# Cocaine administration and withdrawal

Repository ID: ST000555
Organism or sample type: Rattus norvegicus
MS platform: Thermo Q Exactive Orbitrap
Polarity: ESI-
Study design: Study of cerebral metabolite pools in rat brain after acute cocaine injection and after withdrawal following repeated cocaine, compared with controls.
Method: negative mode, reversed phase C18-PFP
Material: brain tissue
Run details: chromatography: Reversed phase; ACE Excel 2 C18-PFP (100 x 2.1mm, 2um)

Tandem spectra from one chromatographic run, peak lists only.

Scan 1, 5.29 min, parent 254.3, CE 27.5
Strong, above 25% of base peak at m/z 254.4, 234.3.
Medium, 5-25% at m/z 238.0, 197.3, 209.1, 233.2, 235.4.
Weak, below 5% at m/z 239.2, 211.1, 237.2, 75.0, 186.0, 196.0, 207.2.

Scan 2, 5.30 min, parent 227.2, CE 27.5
Strong, above 25% of base peak at m/z 227.2.
Weak, below 5% at m/z 209.2, 210.0.

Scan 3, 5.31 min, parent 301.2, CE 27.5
Strong, above 25% of base peak at m/z 257.3.
Medium, 5-25% at m/z 203.2.
Weak, below 5% at m/z 283.1.

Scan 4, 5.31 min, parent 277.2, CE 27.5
Strong, above 25% of base peak at m/z 233.2, 259.2.
Medium, 5-25% at m/z 179.2.
Weak, below 5% at m/z 275.2, 260.2, 234.2, 257.3, 205.2.

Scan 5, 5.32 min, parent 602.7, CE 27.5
Strong, above 25% of base peak at m/z 301.2, 277.2, 257.3.
Medium, 5-25% at m/z 278.3, 302.3.
Weak, below 5% at m/z 433.5, 258.1, 203.2.

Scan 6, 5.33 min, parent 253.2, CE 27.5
Strong, above 25% of base peak at m/z 253.2.
Medium, 5-25% at m/z 235.2.
Weak, below 5% at m/z 236.3, 96.9, 232.9, 141.1.

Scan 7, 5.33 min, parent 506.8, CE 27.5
Strong, above 25% of base peak at m/z 279.3.
Medium, 5-25% at m/z 477.0, 389.3, 489.4, 488.3, 350.9, 227.1, 365.2, 475.6, 474.5, 361.3.
Weak, below 5% at m/z 294.1, 153.0, 323.0.

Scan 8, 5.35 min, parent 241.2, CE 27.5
Strong, above 25% of base peak at m/z 241.2.
Medium, 5-25% at m/z 223.1.
Weak, below 5% at m/z 224.1.

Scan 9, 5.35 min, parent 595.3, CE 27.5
Strong, above 25% of base peak at m/z 279.2, 415.2, 315.1, 240.9.
Medium, 5-25% at m/z 280.3, 416.3.
Weak, below 5% at m/z 316.1, 223.0, 333.1.

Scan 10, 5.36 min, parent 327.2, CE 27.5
Strong, above 25% of base peak at m/z 283.1.
Medium, 5-25% at m/z 191.2.
Weak, below 5% at m/z 229.2.

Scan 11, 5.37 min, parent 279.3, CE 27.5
Strong, above 25% of base peak at m/z 261.2.
Medium, 5-25% at m/z 262.2.
Weak, below 5% at m/z 259.3.

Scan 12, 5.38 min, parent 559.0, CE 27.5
Strong, above 25% of base peak at m/z 427.4.
Medium, 5-25% at m/z 428.4, 442.7.
Weak, below 5% at m/z 255.3, 279.2, 514.6, 540.4, 544.8, 297.2.

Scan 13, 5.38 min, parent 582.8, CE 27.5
Strong, above 25% of base peak at m/z 279.2.
Medium, 5-25% at m/z 280.2.

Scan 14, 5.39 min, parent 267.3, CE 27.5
Strong, above 25% of base peak at m/z 267.3, 249.3.
Medium, 5-25% at m/z 250.3.
Weak, below 5% at m/z 83.2, 112.1, 97.0.

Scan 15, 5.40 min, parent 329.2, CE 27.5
Strong, above 25% of base peak at m/z 285.3.
Medium, 5-25% at m/z 231.2.
Weak, below 5% at m/z 286.4, 311.2, 251.2.

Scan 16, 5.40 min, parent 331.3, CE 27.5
Strong, above 25% of base peak at m/z 286.2, 313.3.
Medium, 5-25% at m/z 314.3, 287.2, 285.3, 312.4, 232.2.
Weak, below 5% at m/z 252.3, 331.3.

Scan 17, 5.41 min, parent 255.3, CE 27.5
Strong, above 25% of base peak at m/z 255.2.
Medium, 5-25% at m/z 237.3.
Weak, below 5% at m/z 238.3.

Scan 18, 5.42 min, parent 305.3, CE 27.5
Strong, above 25% of base peak at m/z 261.2, 287.3.
Medium, 5-25% at m/z 207.2, 303.2.
Weak, below 5% at m/z 262.4, 288.3, 285.2, 286.4.

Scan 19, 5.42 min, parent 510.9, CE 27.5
Strong, above 25% of base peak at m/z 227.1, 283.1, 447.7, 281.1, 334.2, 466.6, 255.4, 423.3, 495.3, 418.2, 425.2.
Medium, 5-25% at m/z 321.1, 449.3, 454.5.

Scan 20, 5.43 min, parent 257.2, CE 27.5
Strong, above 25% of base peak at m/z 238.2, 257.3.
Medium, 5-25% at m/z 239.6.

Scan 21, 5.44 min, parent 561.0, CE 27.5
Strong, above 25% of base peak at m/z 279.2, 427.4, 297.3, 428.4.
Medium, 5-25% at m/z 280.2, 429.5, 281.4, 298.3, 559.5.
Weak, below 5% at m/z 255.3, 543.2, 517.4, 430.5, 305.3.

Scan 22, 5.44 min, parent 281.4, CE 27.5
Strong, above 25% of base peak at m/z 263.3, 281.2.
Medium, 5-25% at m/z 264.3.
Weak, below 5% at m/z 97.0, 236.1, 261.4, 169.3.

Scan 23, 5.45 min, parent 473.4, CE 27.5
Strong, above 25% of base peak at m/z 473.3, 457.3, 205.1, 458.3.
Medium, 5-25% at m/z 267.1, 443.3, 459.4, 206.0.
Weak, below 5% at m/z 444.2, 401.3, 416.2, 268.2, 277.2.

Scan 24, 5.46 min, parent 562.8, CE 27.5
Strong, above 25% of base peak at m/z 325.4, 297.4, 429.0.
Medium, 5-25% at m/z 430.5, 563.0, 281.3, 253.4, 530.4, 282.5, 533.1, 501.4, 519.5, 339.6, 473.6.

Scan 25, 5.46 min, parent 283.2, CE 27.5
Strong, above 25% of base peak at m/z 264.2, 283.3.
Medium, 5-25% at m/z 127.2, 262.4, 98.0.
Weak, below 5% at m/z 82.9, 169.2, 155.5, 174.1, 97.1.

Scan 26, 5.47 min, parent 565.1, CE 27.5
Strong, above 25% of base peak at m/z 281.3.
Medium, 5-25% at m/z 282.3.

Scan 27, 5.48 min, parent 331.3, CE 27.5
Strong, above 25% of base peak at m/z 313.3, 314.3, 287.3.
Medium, 5-25% at m/z 331.3.
Weak, below 5% at m/z 233.2, 288.3.

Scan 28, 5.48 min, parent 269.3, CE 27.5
Strong, above 25% of base peak at m/z 269.3, 251.4.

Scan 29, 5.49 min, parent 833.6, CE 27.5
Strong, above 25% of base peak at m/z 553.4, 391.3, 255.2, 279.3, 577.2.
Medium, 5-25% at m/z 699.6, 241.0, 571.4, 741.6, 554.3, 297.1, 551.2, 389.3, 552.4.

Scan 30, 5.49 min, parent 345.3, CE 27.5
Strong, above 25% of base peak at m/z 313.3.
Medium, 5-25% at m/z 314.2, 331.3.
Weak, below 5% at m/z 327.3.
